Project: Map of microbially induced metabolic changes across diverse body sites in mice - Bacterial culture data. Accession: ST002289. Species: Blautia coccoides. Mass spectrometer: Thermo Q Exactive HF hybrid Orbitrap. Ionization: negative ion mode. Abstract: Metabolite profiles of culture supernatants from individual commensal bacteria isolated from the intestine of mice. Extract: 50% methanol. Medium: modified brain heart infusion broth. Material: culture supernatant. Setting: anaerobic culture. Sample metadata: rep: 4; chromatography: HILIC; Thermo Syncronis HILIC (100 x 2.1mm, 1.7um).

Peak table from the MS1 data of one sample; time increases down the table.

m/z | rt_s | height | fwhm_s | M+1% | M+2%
148.952 | 112 | 9.3e4 | 15 | - | -
166.054 | 112 | 4.0e4 | 10 | - | -
100.952 | 112 | 3.3e4 | 10 | - | -
298.964 | 112 | 2.8e4 | 15 | - | -
117.326 | 112 | 1.5e4 | 4 | - | -
356.951 | 112 | 1.3e4 | 9 | - | -
117.029 | 113 | 6.8e4 | 2 | - | -
117.027 | 113 | 5.1e4 | 6 | - | -
238.925 | 113 | 1.7e4 | 11 | - | -
274.999 | 113 | 1.2e4 | 11 | - | -
57.975 | 113 | 1.1e4 | 4 | - | -
116.713 | 113 | 1.8e4 | 10 | - | -
144.030 | 113 | 1.5e4 | 12 | - | -
117.029 | 114 | 5.7e4 | 6 | - | -
200.941 | 114 | 1.6e4 | 12 | - | -
232.938 | 114 | 1.6e4 | 12 | - | -
316.868 | 114 | 1.5e4 | 15 | - | -
116.687 | 114 | 1.2e4 | 7 | - | -
117.010 | 114 | 6.5e4 | 4 | - | -
117.011 | 115 | 3.9e4 | 6 | - | -
274.004 | 115 | 1.2e4 | 4 | - | -
117.029 | 116 | 4.7e4 | 5 | 10 | -
226.071 | 116 | 4.2e4 | 9 | - | -
527.249 | 116 | 4.1e4 | 20 | 36 | -
100.914 | 116 | 3.1e4 | 9 | - | -
215.936 | 116 | 2.3e4 | 18 | - | -
73.018 | 116 | 1.6e4 | 5 | - | -
412.052 | 116 | 1.6e4 | 3 | - | -
380.712 | 116 | 1.4e4 | 3 | - | -
236.918 | 116 | 1.4e4 | 8 | - | -
325.183 | 116 | 1.2e4 | 4 | - | -
409.052 | 116 | 1.2e4 | 3 | - | -
171.830 | 117 | 1.9e4 | 13 | - | -
167.836 | 118 | 5.9e4 | 38 | - | -
171.831 | 118 | 2.5e4 | 37 | - | -
115.897 | 118 | 1.2e4 | 3 | - | -
85.999 | 118 | 2.3e4 | 6 | - | -
169.833 | 119 | 5.9e4 | 13 | - | -
277.859 | 119 | 5.1e4 | 9 | - | -
279.857 | 119 | 4.9e4 | 10 | - | -
198.933 | 119 | 1.3e4 | 3 | - | -
117.043 | 120 | 8.0e4 | 4 | - | -
284.931 | 120 | 3.1e4 | 31 | - | -
115.897 | 120 | 1.5e4 | 6 | - | -
84.009 | 122 | 6.8e4 | 5 | - | -
75.008 | 122 | 2.1e4 | 11 | - | -
115.897 | 122 | 1.7e4 | 22 | - | -
153.868 | 123 | 5.8e4 | 16 | - | -
144.066 | 123 | 4.7e4 | 17 | 5 | -
137.035 | 123 | 4.4e4 | 19 | - | -
155.865 | 123 | 3.2e4 | 16 | - | -
83.025 | 124 | 4.2e4 | 5 | - | -
100.952 | 124 | 2.4e4 | 4 | - | -
115.943 | 124 | 1.8e4 | 14 | - | -
185.006 | 125 | 4.3e4 | 18 | 6 | -
234.819 | 125 | 6.2e4 | 21 | - | -
139.001 | 125 | 5.9e4 | 15 | 5 | -
224.017 | 125 | 1.6e4 | 15 | - | -
149.045 | 128 | 5.5e4 | 17 | 6 | -
230.102 | 128 | 2.5e4 | 12 | - | -
146.927 | 128 | 1.7e4 | 10 | - | -
236.816 | 128 | 1.6e4 | 21 | - | -
212.055 | 128 | 3.2e4 | 8 | - | -
227.103 | 128 | 3.2e4 | 12 | - | -
235.819 | 128 | 1.3e4 | 21 | - | -
116.995 | 129 | 3.2e4 | 8 | - | -
117.043 | 129 | 2.1e4 | 11 | - | -
209.066 | 129 | 1.4e4 | 39 | - | -
71.014 | 130 | 1.5e4 | 14 | - | -
113.024 | 130 | 1.1e4 | 25 | - | -
226.119 | 131 | 6.6e4 | 23 | - | -
192.066 | 131 | 3.5e4 | 10 | 11 | -
244.848 | 131 | 2.5e4 | 69 | - | -
357.165 | 131 | 1.2e4 | 16 | - | -
190.050 | 132 | 2.9e4 | 9 | 9 | -
146.927 | 132 | 1.7e4 | 5 | - | -
100.926 | 134 | 1.5e4 | 10 | - | -
259.042 | 135 | 2.2e4 | 17 | - | -
119.059 | 136 | 1.4e4 | 15 | - | -
115.897 | 137 | 1.9e4 | 31 | - | -
115.944 | 137 | 1.9e4 | 23 | - | -
473.163 | 137 | 1.5e4 | 12 | 22 | -
365.095 | 137 | 1.2e4 | 13 | 20 | -
105.960 | 138 | 1.0e5 | 81 | - | -
101.024 | 138 | 3.4e4 | 7 | - | -
119.058 | 138 | 1.6e4 | 13 | - | -
119.010 | 138 | 1.5e4 | 10 | - | -
452.213 | 138 | 1.4e4 | 13 | 22 | -
187.022 | 138 | 4.8e4 | 23 | 7 | -
100.914 | 138 | 2.0e4 | 36 | - | -
341.043 | 138 | 1.3e4 | 16 | - | -
120.038 | 139 | 1.1e5 | 17 | 16 | -
117.919 | 139 | 8.1e4 | 44 | - | -
451.182 | 139 | 8.0e4 | 11 | 20 | -
345.129 | 139 | 3.6e4 | 14 | 19 | -
293.074 | 139 | 3.3e4 | 19 | - | -
325.012 | 139 | 3.3e4 | 14 | 11 | -
259.075 | 139 | 3.1e4 | 16 | 11 | -
239.076 | 139 | 2.1e4 | 13 | - | -
261.058 | 139 | 1.9e4 | 16 | 11 | -
204.050 | 139 | 1.8e4 | 19 | - | -
483.244 | 139 | 1.8e4 | 11 | 28 | -
367.111 | 139 | 1.6e4 | 16 | 20 | -
226.084 | 139 | 1.6e4 | 17 | 15 | -
489.195 | 139 | 1.4e4 | 14 | - | -
310.103 | 139 | 1.4e4 | 16 | - | -
332.085 | 139 | 1.3e4 | 20 | 15 | -
219.959 | 139 | 1.1e4 | 14 | - | -
59.013 | 140 | 1.1e5 | 17 | - | -
467.213 | 140 | 6.9e4 | 12 | 22 | -
201.957 | 140 | 2.8e4 | 27 | - | -
171.040 | 140 | 1.5e4 | 15 | - | -
100.926 | 141 | 1.7e4 | 7 | - | -
119.010 | 141 | 1.4e4 | 17 | - | -
165.019 | 141 | 1.1e4 | 14 | - | -
141.019 | 141 | 1.9e4 | 11 | - | -
361.160 | 143 | 2.4e4 | 14 | 22 | -
326.134 | 143 | 1.7e4 | 21 | - | -
227.091 | 143 | 1.5e4 | 17 | - | -
309.105 | 144 | 1.4e4 | 21 | - | -
83.025 | 144 | 5.0e4 | 27 | - | -
100.926 | 144 | 1.5e4 | 2 | - | -
201.858 | 147 | 2.3e4 | 66 | - | -
343.149 | 149 | 6.9e4 | 16 | 18 | -
249.060 | 151 | 1.5e4 | 9 | - | -
139.944 | 153 | 3.9e4 | 15 | - | -
100.926 | 153 | 1.3e4 | 3 | - | -
228.943 | 153 | 2.9e4 | 9 | - | -
197.006 | 153 | 1.9e4 | 11 | - | -
214.035 | 153 | 1.8e4 | 10 | - | -
259.045 | 153 | 1.1e4 | 7 | - | -
83.025 | 154 | 5.8e4 | 3 | - | -
100.926 | 154 | 1.5e4 | 11 | - | -
206.081 | 155 | 7.7e4 | 12 | 10 | -
202.108 | 156 | 6.9e4 | 14 | 10 | -
146.927 | 156 | 1.5e4 | 24 | - | -
100.926 | 157 | 1.2e4 | 3 | - | -
131.054 | 159 | 1.5e4 | 13 | 13 | -
88.040 | 160 | 7.3e4 | 14 | - | -
312.835 | 162 | 7.5e4 | 44 | 27 | -
192.066 | 163 | 9.7e4 | 18 | 9 | -
203.049 | 163 | 1.5e4 | 17 | - | -
229.118 | 163 | 1.3e4 | 20 | - | -
83.025 | 166 | 5.8e4 | 14 | - | -
112.040 | 166 | 2.6e4 | 11 | - | -
236.092 | 166 | 1.7e4 | 14 | - | -
190.017 | 166 | 9.2e4 | 12 | 6 | 6
117.919 | 166 | 6.2e4 | 14 | - | -
260.103 | 167 | 1.9e4 | 27 | 15 | -
196.061 | 167 | 1.1e4 | 17 | - | -
129.019 | 169 | 4.7e4 | 6 | - | -
328.809 | 169 | 2.0e4 | 42 | - | -
244.027 | 170 | 1.3e4 | 4 | - | -
100.914 | 171 | 1.6e4 | 11 | - | -
155.865 | 172 | 2.7e4 | 34 | - | -
253.793 | 172 | 1.1e4 | 30 | - | -
161.045 | 173 | 3.1e4 | 14 | 7 | -
146.927 | 173 | 1.4e4 | 8 | - | -
197.056 | 174 | 9.8e4 | 17 | - | -
176.038 | 174 | 8.8e4 | 14 | - | -
153.868 | 174 | 4.3e4 | 30 | - | -
198.022 | 174 | 2.8e4 | 10 | 8 | -
216.087 | 174 | 2.4e4 | 14 | 10 | -
244.027 | 174 | 1.8e4 | 7 | 18 | -
184.043 | 174 | 1.5e4 | 12 | - | -
221.949 | 175 | 2.4e4 | 14 | - | -
313.049 | 175 | 2.0e4 | 12 | 14 | -
247.809 | 175 | 1.6e4 | 25 | - | -
190.011 | 175 | 1.4e4 | 16 | - | -
155.873 | 176 | 3.7e4 | 25 | - | -
157.871 | 176 | 1.6e4 | 15 | - | -
117.055 | 177 | 5.6e4 | 20 | - | -
116.035 | 177 | 4.0e4 | 18 | - | -
202.907 | 177 | 2.5e4 | 31 | - | -
146.927 | 177 | 1.3e4 | 4 | - | -
295.129 | 177 | 1.1e4 | 16 | - | -
57.975 | 178 | 1.7e4 | 42 | - | -
100.914 | 179 | 1.6e4 | 17 | - | -
244.027 | 179 | 1.5e4 | 6 | - | -
188.092 | 180 | 3.6e4 | 23 | 10 | -
240.134 | 181 | 1.5e4 | 30 | - | -
100.926 | 182 | 1.2e4 | 4 | - | -
188.056 | 183 | 5.6e4 | 17 | 7 | -
244.075 | 183 | 4.8e4 | 21 | 10 | -
90.009 | 183 | 3.8e4 | 74 | - | -
182.045 | 183 | 1.6e4 | 12 | - | -
231.043 | 183 | 1.2e4 | 13 | - | -
157.872 | 183 | 1.1e4 | 10 | - | -
251.947 | 184 | 2.3e4 | 25 | - | -
83.025 | 185 | 5.9e4 | 19 | - | -
212.936 | 185 | 1.4e4 | 44 | - | -
100.926 | 186 | 1.3e4 | 4 | - | -
85.999 | 187 | 1.5e4 | 30 | - | -
146.927 | 188 | 1.5e4 | 11 | - | -
370.973 | 188 | 1.2e4 | 13 | - | -
106.041 | 190 | 1.4e4 | 18 | - | -
138.019 | 191 | 2.6e4 | 6 | - | -
342.986 | 191 | 1.8e4 | 9 | 11 | -
100.926 | 192 | 3.6e4 | 5 | - | -
312.119 | 192 | 2.9e4 | 14 | 13 | -
